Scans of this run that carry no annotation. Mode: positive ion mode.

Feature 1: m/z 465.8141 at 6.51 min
{"mz_array": [133.085, 89.062, 457.811, 177.115, 283.171, 385.290, 333.185, 107.072, 381.199, 361.173],
 "intensity_array": [100, 70, 52, 49, 47, 46, 44, 35, 35, 34]}

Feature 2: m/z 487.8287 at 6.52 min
{"mz_array": [485.350, 283.154, 301.171, 283.163, 123.047, 184.211, 442.340, 89.057, 232.181, 439.316],
 "intensity_array": [100, 96, 94, 89, 85, 85, 85, 83, 83, 81]}

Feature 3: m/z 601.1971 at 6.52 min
{"mz_array": [233.080, 381.086, 479.173, 382.100, 234.082, 133.087, 238.167, 225.102, 315.219, 393.154],
 "intensity_array": [100, 94, 94, 91, 87, 85, 83, 79, 74, 74]}

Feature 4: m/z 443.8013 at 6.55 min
{"mz_array": [441.319, 131.081, 129.054, 90.062, 267.193, 85.069, 151.152, 413.778, 254.140, 277.098],
 "intensity_array": [100, 77, 61, 59, 51, 50, 50, 50, 48, 48]}

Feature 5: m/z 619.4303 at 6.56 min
{"mz_array": [619.440, 416.968, 313.813, 585.312, 585.871, 376.181, 155.110, 285.962, 167.108, 283.171],
 "intensity_array": [100, 3, 3, 3, 3, 3, 3, 3, 3, 3]}

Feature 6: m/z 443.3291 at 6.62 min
{"mz_array": [443.334, 173.094, 183.236, 89.059, 419.224, 285.094, 204.112, 115.073, 163.118, 98.106],
 "intensity_array": [100, 9, 7, 6, 6, 6, 5, 5, 5, 5]}

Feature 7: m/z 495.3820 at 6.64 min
{"mz_array": [133.086, 89.060, 177.109, 257.252, 327.202, 178.112, 301.276, 241.077, 451.360, 123.076],
 "intensity_array": [100, 97, 63, 62, 57, 39, 35, 29, 29, 28]}

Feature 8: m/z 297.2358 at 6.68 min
{"mz_array": [281.137, 107.082, 133.039, 205.037, 270.147, 263.237, 151.067, 277.197, 95.080, 291.179],
 "intensity_array": [100, 92, 79, 69, 69, 64, 59, 59, 56, 54]}

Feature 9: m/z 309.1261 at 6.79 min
{"mz_array": [309.130, 181.086, 264.874, 291.172, 132.995, 200.855, 290.157, 250.149, 275.191, 177.115],
 "intensity_array": [100, 9, 8, 7, 6, 6, 5, 4, 4, 4]}

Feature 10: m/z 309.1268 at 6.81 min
{"mz_array": [309.130, 239.052, 135.121, 95.082, 191.151, 265.129, 293.211, 220.802, 180.184, 289.143],
 "intensity_array": [100, 9, 7, 6, 6, 6, 5, 5, 5, 5]}

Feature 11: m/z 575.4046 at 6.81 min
{"mz_array": [572.467, 107.096, 117.960, 225.993, 289.157, 155.115, 362.043, 517.340, 573.266, 515.308],
 "intensity_array": [100, 86, 79, 79, 70, 67, 67, 67, 67, 65]}

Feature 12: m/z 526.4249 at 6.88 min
{"mz_array": [526.432, 509.407, 327.196, 133.083, 177.112, 387.243, 510.410, 89.055, 327.168, 475.830],
 "intensity_array": [100, 60, 42, 40, 25, 25, 24, 21, 18, 17]}

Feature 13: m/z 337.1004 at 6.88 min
{"mz_array": [219.032, 313.151, 131.003, 236.829, 199.073, 279.170, 291.196, 217.040, 133.087, 143.107],
 "intensity_array": [100, 100, 92, 73, 70, 68, 68, 65, 62, 62]}

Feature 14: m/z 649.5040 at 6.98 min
{"mz_array": [336.249, 337.107, 338.102, 337.253, 338.269, 647.454, 297.108, 139.076, 292.155, 309.222],
 "intensity_array": [100, 46, 28, 25, 13, 13, 12, 11, 11, 11]}

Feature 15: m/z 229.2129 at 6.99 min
{"mz_array": [229.215, 103.077, 131.107, 85.100, 189.125, 89.062, 93.075, 111.069, 101.063, 210.122],
 "intensity_array": [100, 33, 28, 21, 18, 16, 16, 15, 14, 14]}

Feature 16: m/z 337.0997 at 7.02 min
{"mz_array": [173.010, 335.341, 171.137, 209.006, 317.217, 335.210, 335.256, 127.112, 263.069, 176.070],
 "intensity_array": [100, 100, 94, 94, 81, 81, 81, 72, 72, 69]}

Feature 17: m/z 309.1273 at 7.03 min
{"mz_array": [307.146, 307.189, 97.065, 220.796, 261.247, 132.085, 307.223, 196.073, 286.896, 176.961],
 "intensity_array": [100, 88, 85, 85, 85, 74, 74, 71, 65, 62]}

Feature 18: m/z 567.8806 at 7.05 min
{"mz_array": [177.115, 133.087, 567.874, 137.127, 103.043, 333.201, 133.069, 85.100, 90.093, 131.073],
 "intensity_array": [100, 91, 65, 54, 50, 49, 47, 46, 44, 44]}

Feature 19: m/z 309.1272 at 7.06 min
{"mz_array": [309.130, 110.105, 95.084, 123.115, 252.090, 164.111, 135.114, 261.220, 137.117, 222.979],
 "intensity_array": [100, 6, 5, 5, 5, 5, 5, 5, 4, 4]}

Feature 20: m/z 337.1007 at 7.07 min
{"mz_array": [337.104, 312.675, 335.366, 324.124, 291.151, 279.167, 335.256],
 "intensity_array": [100, 14, 11, 11, 10, 10, 10]}

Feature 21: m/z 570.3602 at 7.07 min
{"mz_array": [570.367, 567.881, 102.062, 232.126, 353.254, 289.136, 560.381, 177.112, 377.228, 567.352],
 "intensity_array": [100, 16, 10, 9, 8, 8, 8, 8, 8, 8]}

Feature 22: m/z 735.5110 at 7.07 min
{"mz_array": [735.521, 261.108, 505.541, 484.754, 733.399, 331.207, 376.188, 116.116, 630.606, 255.103],
 "intensity_array": [100, 2, 2, 2, 2, 2, 2, 2, 2, 2]}

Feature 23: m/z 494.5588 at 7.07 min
{"mz_array": [494.565, 270.311, 481.297, 479.411, 89.063, 351.698, 413.322, 203.017, 259.117, 348.795],
 "intensity_array": [100, 24, 7, 6, 5, 5, 5, 5, 5, 5]}

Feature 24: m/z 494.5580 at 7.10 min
{"mz_array": [133.085, 271.317, 413.321, 89.061, 177.110, 178.115, 149.032, 299.233, 270.315, 327.214],
 "intensity_array": [100, 92, 81, 77, 69, 59, 48, 48, 47, 47]}

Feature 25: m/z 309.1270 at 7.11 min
{"mz_array": [307.228, 97.002, 95.086, 307.265, 123.122, 81.068, 200.856, 124.123, 227.114, 260.877],
 "intensity_array": [100, 73, 68, 57, 43, 39, 39, 38, 34, 32]}

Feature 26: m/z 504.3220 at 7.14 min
{"mz_array": [502.378, 501.381, 89.063, 81.106, 413.211, 440.030, 184.887, 210.113, 395.226, 85.102],
 "intensity_array": [100, 75, 34, 33, 29, 28, 27, 25, 25, 24]}

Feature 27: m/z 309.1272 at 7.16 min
{"mz_array": [309.131, 85.100, 179.069, 268.856, 289.868, 141.124, 232.861, 259.864, 262.226, 293.211],
 "intensity_array": [100, 10, 7, 7, 7, 6, 6, 5, 5, 5]}

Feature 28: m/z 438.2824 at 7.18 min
{"mz_array": [438.289, 177.104, 89.059, 427.795, 225.879, 311.187, 89.107, 266.120, 427.270, 435.771],
 "intensity_array": [100, 34, 33, 25, 24, 22, 22, 21, 21, 20]}

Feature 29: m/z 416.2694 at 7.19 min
{"mz_array": [416.275, 412.143, 175.027, 97.100, 371.257, 177.115, 413.780, 124.114, 123.115, 333.193],
 "intensity_array": [100, 13, 13, 12, 12, 11, 11, 11, 9, 9]}

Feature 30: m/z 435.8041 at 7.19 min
{"mz_array": [174.070, 396.300, 144.078, 291.203, 333.160, 399.315, 87.045, 197.224, 198.222, 345.163],
 "intensity_array": [100, 95, 92, 90, 90, 82, 80, 77, 77, 77]}

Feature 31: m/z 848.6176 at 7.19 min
{"mz_array": [559.297, 807.992, 133.088, 177.114, 211.136, 450.308, 236.954, 456.844, 831.605, 473.313],
 "intensity_array": [100, 98, 96, 90, 76, 71, 67, 67, 65, 63]}

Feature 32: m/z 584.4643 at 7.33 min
{"mz_array": [501.379, 568.452, 133.087, 567.456, 436.084, 197.230, 227.231, 265.163, 375.286, 135.103],
 "intensity_array": [100, 75, 73, 48, 41, 36, 35, 33, 33, 32]}

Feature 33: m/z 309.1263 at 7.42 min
{"mz_array": [162.896, 258.857, 151.115, 276.876, 143.109, 199.166, 271.130, 277.871, 245.232, 293.194],
 "intensity_array": [100, 78, 68, 68, 62, 62, 62, 57, 43, 43]}

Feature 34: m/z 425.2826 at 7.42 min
{"mz_array": [425.285, 360.848, 379.281, 385.179, 225.111, 401.187, 231.051, 243.038, 323.257, 237.132],
 "intensity_array": [100, 30, 28, 26, 24, 24, 23, 20, 19, 18]}

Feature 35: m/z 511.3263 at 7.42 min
{"mz_array": [508.324, 508.833, 97.097, 461.298, 481.262, 500.842, 144.075, 141.089, 455.313, 482.228],
 "intensity_array": [100, 71, 60, 54, 54, 53, 50, 49, 49, 47]}

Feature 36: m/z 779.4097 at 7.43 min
{"mz_array": [779.420, 659.470, 660.501, 736.195, 678.528, 685.492, 744.970, 265.107, 349.271, 613.319],
 "intensity_array": [100, 29, 18, 16, 16, 15, 15, 15, 15, 15]}

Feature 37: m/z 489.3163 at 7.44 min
{"mz_array": [481.248, 487.323, 255.138, 487.290, 333.183, 134.093, 166.092, 178.114, 486.804, 487.393],
 "intensity_array": [100, 90, 86, 84, 78, 71, 71, 67, 67, 63]}

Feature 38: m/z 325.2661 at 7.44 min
{"mz_array": [261.894, 202.986, 283.264, 286.326, 133.101, 179.001, 277.131, 250.978, 266.058, 323.181],
 "intensity_array": [100, 81, 78, 78, 75, 62, 56, 50, 47, 47]}

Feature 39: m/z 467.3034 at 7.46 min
{"mz_array": [467.308, 89.059, 133.086, 97.055, 351.695, 256.307, 135.100, 221.135, 457.325, 276.170],
 "intensity_array": [100, 20, 18, 12, 12, 12, 11, 10, 10, 10]}

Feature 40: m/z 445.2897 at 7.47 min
{"mz_array": [445.294, 133.083, 232.132, 117.092, 155.038, 395.266, 177.123, 125.132, 256.252, 307.170],
 "intensity_array": [100, 25, 23, 21, 21, 21, 20, 19, 19, 18]}

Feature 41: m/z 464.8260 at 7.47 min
{"mz_array": [177.111, 89.072, 383.307, 351.717, 178.121, 117.090, 133.090, 427.323, 89.058, 351.217],
 "intensity_array": [100, 85, 82, 78, 67, 60, 58, 58, 56, 56]}

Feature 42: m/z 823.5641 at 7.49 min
{"mz_array": [823.576, 820.616, 819.612, 271.114, 821.643, 184.073, 816.904, 237.215, 344.339, 821.574],
 "intensity_array": [100, 3, 2, 1, 1, 1, 1, 1, 1, 1]}

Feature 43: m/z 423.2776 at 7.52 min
{"mz_array": [423.280, 117.091, 405.354, 406.367, 365.307, 115.114, 132.097, 420.774, 133.090, 184.885],
 "intensity_array": [100, 47, 43, 43, 42, 39, 39, 39, 34, 32]}

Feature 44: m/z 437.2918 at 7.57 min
{"mz_array": [118.090, 99.079, 116.118, 173.138, 81.027, 430.334, 429.281, 100.076, 287.065, 371.234],
 "intensity_array": [100, 92, 89, 86, 81, 81, 78, 72, 72, 67]}

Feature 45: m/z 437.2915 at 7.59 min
{"mz_array": [437.297, 115.114, 354.992, 429.405, 371.233, 99.081, 269.810, 313.200, 395.218, 215.130],
 "intensity_array": [100, 23, 15, 14, 13, 13, 12, 11, 11, 11]}

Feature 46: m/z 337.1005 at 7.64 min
{"mz_array": [337.104, 301.093, 335.184, 331.164, 335.257, 320.381],
 "intensity_array": [100, 16, 16, 14, 12, 9]}

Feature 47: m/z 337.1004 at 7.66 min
{"mz_array": [337.105, 192.989, 329.889, 151.154, 215.069, 311.890, 277.197, 252.052, 139.043, 98.896],
 "intensity_array": [100, 20, 20, 18, 18, 16, 13, 12, 12, 5]}

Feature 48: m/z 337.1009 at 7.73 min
{"mz_array": [337.101, 203.032, 335.085, 335.253, 300.851, 197.211],
 "intensity_array": [100, 19, 19, 19, 18, 6]}

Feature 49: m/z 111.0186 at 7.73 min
{"mz_array": [108.517, 109.504, 99.509, 100.509, 94.312],
 "intensity_array": [100, 46, 31, 27, 5]}

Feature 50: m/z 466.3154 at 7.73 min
{"mz_array": [466.318, 115.110, 173.154, 449.366, 464.310, 101.097, 384.312, 333.222, 81.029, 135.100],
 "intensity_array": [100, 15, 10, 10, 8, 8, 7, 7, 6, 6]}

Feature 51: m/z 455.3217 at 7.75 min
{"mz_array": [173.155, 117.092, 81.033, 115.110, 101.095, 331.207, 174.155, 233.175, 291.218, 350.282],
 "intensity_array": [100, 63, 51, 45, 38, 27, 26, 26, 25, 19]}

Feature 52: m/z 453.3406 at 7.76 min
{"mz_array": [117.091, 173.155, 175.131, 233.175, 115.112, 347.280, 233.143, 101.096, 243.178, 311.221],
 "intensity_array": [100, 47, 46, 46, 45, 22, 21, 20, 18, 17]}

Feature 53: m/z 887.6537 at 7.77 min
{"mz_array": [173.155, 231.197, 174.158, 289.232, 115.112, 887.667, 347.282, 191.164, 249.202, 177.150],
 "intensity_array": [100, 49, 36, 36, 35, 27, 19, 18, 17, 16]}

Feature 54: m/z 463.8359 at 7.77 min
{"mz_array": [115.110, 173.153, 117.092, 81.032, 175.134, 214.154, 99.079, 101.097, 255.154, 338.199],
 "intensity_array": [100, 68, 48, 47, 46, 44, 38, 35, 27, 27]}

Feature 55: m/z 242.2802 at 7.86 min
{"mz_array": [242.282, 111.083, 240.288, 183.101],
 "intensity_array": [100, 29, 11, 10]}

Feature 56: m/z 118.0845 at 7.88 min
{"mz_array": [118.086, 115.965],
 "intensity_array": [100, 19]}

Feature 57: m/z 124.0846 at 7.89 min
{"mz_array": [124.086, 124.038, 123.086],
 "intensity_array": [100, 54, 14]}

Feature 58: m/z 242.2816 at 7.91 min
{"mz_array": [200.968, 155.184, 238.920],
 "intensity_array": [100, 76, 71]}

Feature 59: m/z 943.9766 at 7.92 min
{"mz_array": [173.155, 943.983, 231.200, 249.203, 521.416, 337.284, 705.237, 289.237, 191.129, 115.112],
 "intensity_array": [100, 47, 44, 41, 26, 24, 23, 22, 22, 21]}

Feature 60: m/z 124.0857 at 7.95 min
{"mz_array": [124.087, 123.093, 124.112, 124.047],
 "intensity_array": [100, 54, 28, 18]}

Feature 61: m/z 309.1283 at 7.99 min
{"mz_array": [309.128, 268.294, 239.928],
 "intensity_array": [100, 9, 2]}

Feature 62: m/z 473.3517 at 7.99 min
{"mz_array": [173.153, 117.091, 115.111, 233.180, 175.130, 204.157, 302.013, 117.109, 251.188, 101.091],
 "intensity_array": [100, 74, 66, 54, 41, 31, 27, 23, 22, 20]}

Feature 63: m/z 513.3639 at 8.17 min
{"mz_array": [117.091, 173.153, 115.112, 81.031, 231.194, 175.133, 233.176, 249.208, 214.155, 429.283],
 "intensity_array": [100, 97, 90, 58, 45, 33, 30, 26, 24, 23]}

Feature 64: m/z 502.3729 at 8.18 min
{"mz_array": [117.090, 175.133, 115.114, 233.178, 116.113, 115.073, 173.155, 144.851, 426.328, 173.190],
 "intensity_array": [100, 86, 58, 52, 32, 27, 23, 21, 21, 20]}

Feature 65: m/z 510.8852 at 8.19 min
{"mz_array": [173.154, 117.091, 115.112, 175.132, 233.175, 81.032, 231.194, 232.197, 115.075, 174.154],
 "intensity_array": [100, 83, 80, 53, 38, 27, 18, 17, 16, 16]}

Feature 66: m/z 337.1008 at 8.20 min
{"mz_array": [337.103, 242.852, 181.105, 319.291, 297.221, 335.177, 191.181, 225.072],
 "intensity_array": [100, 19, 16, 14, 14, 11, 9, 9]}

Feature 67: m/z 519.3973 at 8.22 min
{"mz_array": [173.154, 115.112, 81.031, 289.236, 214.154, 233.179, 243.183, 117.092, 175.122, 231.193],
 "intensity_array": [100, 85, 37, 27, 26, 25, 25, 23, 20, 20]}

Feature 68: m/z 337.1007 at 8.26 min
{"mz_array": [337.103, 119.960, 333.986],
 "intensity_array": [100, 11, 9]}

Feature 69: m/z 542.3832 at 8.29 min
{"mz_array": [173.154, 117.091, 115.113, 81.032, 175.134, 231.195, 233.176, 291.222, 487.321, 371.265],
 "intensity_array": [100, 86, 73, 43, 39, 33, 30, 25, 23, 22]}

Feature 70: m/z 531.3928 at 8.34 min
{"mz_array": [115.111, 117.091, 175.132, 173.153, 233.173, 101.097, 349.261, 118.097, 176.137, 203.160],
 "intensity_array": [100, 95, 68, 47, 47, 31, 23, 22, 19, 19]}

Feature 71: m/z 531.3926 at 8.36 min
{"mz_array": [117.091, 175.132, 173.154, 115.110, 291.215, 233.177, 115.076, 118.096, 176.116, 292.206],
 "intensity_array": [100, 98, 68, 56, 33, 31, 26, 22, 22, 22]}

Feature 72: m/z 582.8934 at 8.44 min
{"mz_array": [115.113, 81.029, 231.213, 347.267, 175.130, 331.218, 301.218, 243.174, 580.431, 233.074],
 "intensity_array": [100, 89, 61, 54, 51, 50, 47, 46, 46, 43]}

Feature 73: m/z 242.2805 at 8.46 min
{"mz_array": [242.284, 113.146, 185.006],
 "intensity_array": [100, 64, 27]}

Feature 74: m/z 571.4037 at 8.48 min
{"mz_array": [173.154, 115.112, 231.196, 117.090, 175.133, 81.031, 233.175, 243.175, 174.155, 429.281],
 "intensity_array": [100, 87, 60, 56, 39, 30, 29, 25, 24, 23]}

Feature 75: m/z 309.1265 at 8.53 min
{"mz_array": [309.130, 162.904, 180.170, 270.284, 148.131, 164.900, 260.982],
 "intensity_array": [100, 17, 16, 14, 12, 8, 3]}

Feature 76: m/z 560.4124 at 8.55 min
{"mz_array": [117.091, 115.111, 175.131, 234.178, 173.154, 233.171, 174.138, 117.148, 430.309, 560.404],
 "intensity_array": [100, 78, 68, 56, 46, 44, 19, 18, 18, 17]}

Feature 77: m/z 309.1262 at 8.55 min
{"mz_array": [241.080, 264.242, 300.996, 243.019],
 "intensity_array": [100, 76, 67, 31]}

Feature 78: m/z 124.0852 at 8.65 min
{"mz_array": [124.086, 123.089, 124.038],
 "intensity_array": [100, 23, 18]}

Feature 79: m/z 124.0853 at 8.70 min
{"mz_array": [124.086, 101.996],
 "intensity_array": [100, 8]}

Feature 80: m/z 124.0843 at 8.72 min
{"mz_array": [124.086, 124.035, 123.091, 124.260],
 "intensity_array": [100, 10, 8, 5]}

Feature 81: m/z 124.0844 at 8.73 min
{"mz_array": [124.087, 123.091, 124.040, 123.964],
 "intensity_array": [100, 30, 10, 9]}

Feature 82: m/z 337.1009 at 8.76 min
{"mz_array": [337.105, 335.221, 335.191, 321.237, 107.069, 319.173, 267.157, 334.787, 319.974],
 "intensity_array": [100, 12, 12, 10, 7, 6, 4, 3, 2]}

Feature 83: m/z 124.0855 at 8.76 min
{"mz_array": [124.086, 83.056],
 "intensity_array": [100, 12]}

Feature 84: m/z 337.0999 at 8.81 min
{"mz_array": [163.902, 135.119, 334.976, 333.971, 235.152, 297.348, 335.181, 136.107, 294.170, 177.054],
 "intensity_array": [100, 94, 69, 59, 50, 47, 47, 44, 44, 25]}

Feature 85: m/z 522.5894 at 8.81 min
{"mz_array": [522.597, 520.585, 208.911, 372.282, 507.536, 209.919, 190.914, 313.210, 281.849, 352.988],
 "intensity_array": [100, 38, 12, 11, 11, 10, 9, 9, 8, 8]}

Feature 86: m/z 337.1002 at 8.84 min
{"mz_array": [337.103, 322.319, 258.851, 319.174, 245.157, 300.009, 335.242, 330.208, 246.237, 267.196],
 "intensity_array": [100, 14, 13, 11, 8, 8, 8, 4, 3, 3]}

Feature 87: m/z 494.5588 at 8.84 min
{"mz_array": [494.566, 266.828, 337.099, 87.043, 82.077, 422.263, 265.279, 270.313, 477.286, 483.847],
 "intensity_array": [100, 6, 6, 5, 5, 5, 4, 4, 4, 4]}

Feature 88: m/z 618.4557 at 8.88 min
{"mz_array": [117.091, 115.112, 173.153, 175.130, 233.176, 291.221, 231.194, 176.135, 232.193, 467.805],
 "intensity_array": [100, 81, 63, 58, 33, 31, 27, 18, 17, 17]}

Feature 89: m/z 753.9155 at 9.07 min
{"mz_array": [669.966, 669.465, 670.466, 173.154, 670.959, 185.133, 738.754, 686.128, 670.666, 273.167],
 "intensity_array": [100, 70, 58, 16, 14, 13, 11, 10, 10, 10]}

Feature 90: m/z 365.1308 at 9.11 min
{"mz_array": [365.132, 243.094, 363.178, 226.955, 307.104, 317.099],
 "intensity_array": [100, 22, 21, 20, 18, 17]}

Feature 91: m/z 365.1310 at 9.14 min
{"mz_array": [365.134, 196.859, 347.171, 173.143, 223.131, 216.034, 195.891, 319.034, 243.097],
 "intensity_array": [100, 15, 15, 14, 11, 10, 9, 8, 7]}

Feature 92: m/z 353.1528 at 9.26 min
{"mz_array": [353.156, 351.211, 351.190, 351.240, 103.079, 89.110],
 "intensity_array": [100, 62, 49, 36, 34, 5]}

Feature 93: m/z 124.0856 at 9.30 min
{"mz_array": [124.086, 124.043, 124.136, 123.965, 123.091],
 "intensity_array": [100, 15, 8, 7, 7]}

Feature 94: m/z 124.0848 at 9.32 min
{"mz_array": [124.087, 123.090, 124.052, 124.114, 123.064, 124.035, 123.959],
 "intensity_array": [100, 30, 16, 14, 12, 11, 7]}

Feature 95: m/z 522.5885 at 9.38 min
{"mz_array": [520.583, 298.346, 270.312, 190.900, 519.299, 296.336, 408.959, 297.328, 519.472, 321.130],
 "intensity_array": [100, 84, 63, 53, 39, 35, 35, 30, 30, 27]}

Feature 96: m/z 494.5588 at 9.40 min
{"mz_array": [494.564, 270.315, 493.015, 158.960, 184.879, 429.330, 492.665, 271.319, 413.477, 478.909],
 "intensity_array": [100, 13, 8, 7, 7, 6, 6, 6, 5, 5]}

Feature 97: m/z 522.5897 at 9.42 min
{"mz_array": [520.582, 270.314, 271.318, 298.342, 353.216, 308.831, 337.112, 296.336, 101.095, 341.025],
 "intensity_array": [100, 53, 36, 32, 26, 26, 25, 21, 20, 20]}

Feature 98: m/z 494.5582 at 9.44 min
{"mz_array": [270.310, 492.667, 282.823, 212.934, 271.314, 259.060, 423.189, 355.977, 481.368, 381.262],
 "intensity_array": [100, 46, 38, 35, 31, 27, 26, 24, 24, 21]}

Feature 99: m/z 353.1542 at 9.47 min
{"mz_array": [353.157, 351.216, 90.976, 225.150, 284.164, 268.161, 333.211, 295.148, 297.249, 297.119],
 "intensity_array": [100, 38, 24, 24, 22, 22, 18, 17, 15, 14]}

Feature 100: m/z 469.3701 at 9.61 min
{"mz_array": [302.906, 241.219, 352.808, 219.136, 467.258, 283.103, 286.788, 451.280],
 "intensity_array": [100, 89, 74, 67, 67, 63, 63, 52]}

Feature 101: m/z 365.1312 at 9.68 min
{"mz_array": [365.135, 363.216, 123.047, 101.073, 264.158, 243.100, 309.178, 344.975, 349.201, 239.087],
 "intensity_array": [100, 33, 25, 19, 19, 18, 18, 16, 16, 13]}

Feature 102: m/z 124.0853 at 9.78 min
{"mz_array": [124.088, 74.916],
 "intensity_array": [100, 13]}

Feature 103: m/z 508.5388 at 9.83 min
{"mz_array": [216.924, 176.053, 256.262, 506.582, 184.891, 285.288, 492.561, 284.300, 319.229, 342.860],
 "intensity_array": [100, 71, 57, 57, 48, 48, 48, 45, 45, 45]}

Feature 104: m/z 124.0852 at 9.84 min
{"mz_array": [124.086, 124.036, 123.091, 123.956],
 "intensity_array": [100, 29, 25, 11]}

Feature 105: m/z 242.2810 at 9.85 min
{"mz_array": [242.283, 225.122],
 "intensity_array": [100, 22]}

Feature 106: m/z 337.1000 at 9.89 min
{"mz_array": [337.104, 317.213, 134.996, 287.879, 319.184, 225.102, 319.295, 335.170, 161.201, 271.087],
 "intensity_array": [100, 8, 8, 7, 7, 5, 5, 5, 5, 5]}

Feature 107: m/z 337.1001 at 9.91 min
{"mz_array": [337.104, 335.182, 107.970, 80.952, 123.042, 335.337, 269.205, 304.103, 198.975],
 "intensity_array": [100, 21, 16, 12, 11, 10, 8, 8, 6]}

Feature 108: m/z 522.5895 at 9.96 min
{"mz_array": [522.597, 298.346, 520.582, 270.311, 269.297, 101.081, 296.333, 184.890, 520.454, 385.895],
 "intensity_array": [100, 11, 9, 4, 3, 2, 2, 2, 2, 2]}

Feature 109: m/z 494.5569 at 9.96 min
{"mz_array": [266.868, 356.887, 446.875, 270.312, 288.926, 292.901, 372.747, 234.887, 220.934, 362.935],
 "intensity_array": [100, 87, 79, 74, 71, 71, 68, 63, 55, 53]}

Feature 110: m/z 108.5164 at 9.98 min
{"mz_array": [91.010, 79.020, 91.964, 97.013, 98.013, 106.015, 92.010, 89.007, 98.962, 89.957],
 "intensity_array": [100, 60, 55, 55, 55, 55, 48, 47, 47, 40]}

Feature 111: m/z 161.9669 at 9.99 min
{"mz_array": [143.996, 84.961, 161.968, 126.995, 125.984, 114.955, 115.964, 153.966, 116.952, 134.976],
 "intensity_array": [100, 66, 30, 16, 15, 15, 15, 14, 13, 13]}

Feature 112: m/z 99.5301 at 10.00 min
{"mz_array": [88.022, 88.004, 97.027, 79.017, 78.998, 97.122],
 "intensity_array": [100, 91, 62, 54, 32, 9]}

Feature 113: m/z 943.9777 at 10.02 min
{"mz_array": [771.493, 165.131, 838.964, 184.111, 873.677, 785.367, 427.283, 206.884, 434.073, 546.657],
 "intensity_array": [100, 88, 85, 83, 75, 70, 65, 60, 55, 53]}

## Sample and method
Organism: Homo sapiens
MS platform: maXis
Preparation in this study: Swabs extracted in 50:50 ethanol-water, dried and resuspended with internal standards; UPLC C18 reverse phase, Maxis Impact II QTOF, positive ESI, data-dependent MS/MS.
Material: skin swab, lower back
Method: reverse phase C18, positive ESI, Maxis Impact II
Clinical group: healthy
Time: Week 4
Title: Lululemon clothes study
